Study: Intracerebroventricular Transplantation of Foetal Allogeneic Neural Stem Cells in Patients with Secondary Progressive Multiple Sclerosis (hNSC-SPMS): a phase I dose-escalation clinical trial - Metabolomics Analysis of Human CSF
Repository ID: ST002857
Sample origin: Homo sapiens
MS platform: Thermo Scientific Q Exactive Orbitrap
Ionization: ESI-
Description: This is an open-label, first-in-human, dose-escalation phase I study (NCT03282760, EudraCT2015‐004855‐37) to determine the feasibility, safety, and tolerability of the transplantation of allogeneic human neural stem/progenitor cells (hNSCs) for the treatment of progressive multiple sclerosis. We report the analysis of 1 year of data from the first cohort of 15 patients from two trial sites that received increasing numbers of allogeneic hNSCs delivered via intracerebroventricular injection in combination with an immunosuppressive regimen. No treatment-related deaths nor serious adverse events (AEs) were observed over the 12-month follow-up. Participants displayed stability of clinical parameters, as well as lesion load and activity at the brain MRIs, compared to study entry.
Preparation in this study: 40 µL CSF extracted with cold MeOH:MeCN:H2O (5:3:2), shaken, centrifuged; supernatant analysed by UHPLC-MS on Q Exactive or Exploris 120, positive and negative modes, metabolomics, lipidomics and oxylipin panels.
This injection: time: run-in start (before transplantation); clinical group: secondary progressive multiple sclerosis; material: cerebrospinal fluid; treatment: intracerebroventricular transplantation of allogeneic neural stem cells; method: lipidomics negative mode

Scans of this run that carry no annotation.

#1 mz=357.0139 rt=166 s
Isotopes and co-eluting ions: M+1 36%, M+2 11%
strong (>30%): 297.0473 357.0142
medium (5-30%): 86.9680 96.0463 131.0882 149.0083 264.9854 266.9637 268.2331 299.0260 315.0603

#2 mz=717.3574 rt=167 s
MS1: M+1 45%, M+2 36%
strong (>30%): 89.0415 255.2348 330.2036 339.0022 371.0662
medium (5-30%): 86.9157 479.2195

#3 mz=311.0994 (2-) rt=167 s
strong (>30%): 89.0414 311.0992
medium (5-30%): 149.0087 221.0482 223.0283 279.0365 295.0703 297.0471
weak (<5%): 56.5916 61.6699 78.6791 79.5525 81.4998 102.1848 207.3620

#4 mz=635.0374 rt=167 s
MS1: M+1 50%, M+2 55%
strong (>30%): 418.9599
medium (5-30%): 107.1411 259.8198 490.9950 509.0139

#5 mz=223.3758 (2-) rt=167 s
strong (>30%): 74.9894 92.9999 149.0087 206.9965
medium (5-30%): 59.1017 70.9239 118.2911 119.3442 120.3970 136.5408 191.8807 198.7342 241.0394

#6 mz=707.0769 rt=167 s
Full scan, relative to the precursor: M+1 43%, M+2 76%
strong (>30%): 491.0016
medium (5-30%): 249.2198 381.3182 554.8088

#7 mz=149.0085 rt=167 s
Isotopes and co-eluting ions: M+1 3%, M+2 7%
strong (>30%): 149.0085
medium (5-30%): 74.9893 93.0000
weak (<5%): 59.9658

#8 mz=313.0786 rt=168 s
strong (>30%): 91.0207
medium (5-30%): 74.9893 93.0000
weak (<5%): 297.0469

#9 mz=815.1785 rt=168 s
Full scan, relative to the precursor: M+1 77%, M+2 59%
strong (>30%): 89.0415 220.1083 490.9976 688.1588
medium (5-30%): 57.0396 67.9045 70.9516 100.0136 150.8755 781.4871

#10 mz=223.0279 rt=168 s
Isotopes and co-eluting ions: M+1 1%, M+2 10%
strong (>30%): 223.0280
medium (5-30%): 74.9894
weak (<5%): 92.9999 95.9212 149.0082 157.0238 206.9964

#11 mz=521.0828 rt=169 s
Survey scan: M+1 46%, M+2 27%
strong (>30%): 59.0124 89.0414 340.9828 371.0664 431.0325 521.0831
medium (5-30%): 281.0163 282.9945 299.0262 339.0034 342.9611 398.9719 415.0006 445.0853 461.1183 505.0506
weak (<5%): 117.0326 149.0092 211.8010 215.8634 264.9825 292.9731 304.9377 318.1257 355.0380 371.1061 385.9916 449.0414 449.8274 467.0425

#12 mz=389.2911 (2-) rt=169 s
strong (>30%): 208.9759 282.9953 299.0266
medium (5-30%): 59.0124 266.9641 301.0057 373.0453
weak (<5%): 149.0083 165.0394 300.0262 317.0378

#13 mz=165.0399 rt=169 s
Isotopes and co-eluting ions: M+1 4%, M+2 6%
strong (>30%): 149.0085
medium (5-30%): 74.9893 93.0000 165.0399
weak (<5%): 91.0206

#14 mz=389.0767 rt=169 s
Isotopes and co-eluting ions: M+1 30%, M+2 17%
strong (>30%): 208.9757 282.9953 299.0267
medium (5-30%): 59.0124 266.9636 301.0056 373.0456
weak (<5%): 149.0087 317.0370

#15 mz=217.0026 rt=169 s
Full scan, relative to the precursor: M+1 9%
strong (>30%): 59.0124 174.9917
medium (5-30%): 217.0025
weak (<5%): 102.0476 111.1506 132.9807 184.1383

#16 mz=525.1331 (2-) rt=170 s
strong (>30%): 59.0124 61.9871 89.0415 91.0384 343.9829 344.9605 374.0605 375.0626 435.0245
medium (5-30%): 51.3187 57.4796 74.4115 88.2672 95.1808 95.1869 120.3078 120.6847 132.2691 179.8035 197.0341 453.0197 465.1147

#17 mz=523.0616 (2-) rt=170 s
strong (>30%): 59.0124 89.0414 342.9832 373.0641 433.0299
medium (5-30%): 90.0406 91.0382 281.0161 282.0165 282.9941 283.0199 283.9948 284.9915 299.0270 301.0251 340.9787 341.9835 344.9613 371.0662 372.0668 400.9693 416.9987 432.0324 447.0884 451.0284 463.1146 507.0490
weak (<5%): 66.0345 68.8746 72.5527 78.3567 96.0439 100.9036 147.9889 266.9603 431.0318

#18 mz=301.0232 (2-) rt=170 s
strong (>30%): 284.9930
medium (5-30%): 53.9616 58.7771 115.0153 137.7714 158.6786 255.0821 291.5104 303.0030

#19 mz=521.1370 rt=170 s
strong (>30%): 59.0125 89.0414 340.9826 371.0660 431.0330
medium (5-30%): 281.0175 282.9951 299.0270 339.0031 342.9618 398.9709 415.0023 445.0837 461.1166 505.0499
weak (<5%): 56.0524 138.9024 208.9756 266.9649 324.6897 345.3824 355.0364 357.0122 359.0011 389.0772 416.9795 449.0442

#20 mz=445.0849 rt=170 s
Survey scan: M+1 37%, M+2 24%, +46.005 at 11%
strong (>30%): 89.0414 355.0348 445.0851
medium (5-30%): 282.9951 339.0031 357.0143
weak (<5%): 223.0282 264.9835

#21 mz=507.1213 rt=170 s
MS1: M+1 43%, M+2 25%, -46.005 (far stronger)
strong (>30%): 89.0412 371.0667
medium (5-30%): 281.0168 282.9965 299.0273 339.0031 416.9848 445.0854 461.1187
weak (<5%): 118.8894 140.0605 253.8537 355.0372

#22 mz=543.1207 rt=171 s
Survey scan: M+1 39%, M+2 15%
strong (>30%): 89.0414 371.0662
medium (5-30%): 91.1169 152.9013 185.9839 253.9433 281.0163 335.0477 339.0035 355.0364 358.1897 382.0108 445.0862 461.1162

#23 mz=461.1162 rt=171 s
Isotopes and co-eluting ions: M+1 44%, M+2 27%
strong (>30%): 89.0414 281.0162 371.0659
medium (5-30%): 282.9947 339.0038 355.0362 445.0857
weak (<5%): 223.0285 264.9845 280.9854 299.0265 357.0138 375.0244 461.1171

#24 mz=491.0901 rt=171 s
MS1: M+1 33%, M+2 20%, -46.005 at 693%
strong (>30%): 69.0105 69.9333 268.9431 288.3142 342.9648 354.3164 358.9918 369.0990 449.0422
medium (5-30%): 50.9047

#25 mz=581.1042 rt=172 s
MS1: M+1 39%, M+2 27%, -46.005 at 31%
strong (>30%): 59.0124 282.9956 299.0272 340.9826 431.0327 491.0006 521.0857
medium (5-30%): 51.9320 89.0415 189.8953 193.9044 196.8738 200.0656 344.8773 398.9684 533.4089 536.0090

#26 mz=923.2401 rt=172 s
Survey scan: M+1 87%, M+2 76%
strong (>30%): 89.0414 371.0660 461.1162
medium (5-30%): 281.0158 282.9949 299.0266 339.0036 355.0336 445.0848
weak (<5%): 208.9766 389.0775 593.1194

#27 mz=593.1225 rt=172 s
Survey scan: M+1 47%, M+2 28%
strong (>30%): 89.0414 593.1212
medium (5-30%): 163.0606 340.9815 413.0228 415.0037 431.0315
weak (<5%): 72.0145 100.8606 127.9407 176.0885 195.1540 386.0749 398.0039 589.0285

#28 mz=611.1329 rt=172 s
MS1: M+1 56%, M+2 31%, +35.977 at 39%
strong (>30%): 89.0414 340.9825 431.0317 521.0829
medium (5-30%): 79.0129 82.0166 141.1772 282.9948 368.9307 398.9715 415.0028 472.0609

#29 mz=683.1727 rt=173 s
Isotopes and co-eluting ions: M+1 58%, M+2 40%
strong (>30%): 89.0415 593.1235
medium (5-30%): 237.9655 237.9994 340.9823 415.0027 575.9355

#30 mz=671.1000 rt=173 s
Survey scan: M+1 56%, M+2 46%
strong (>30%): 490.9998
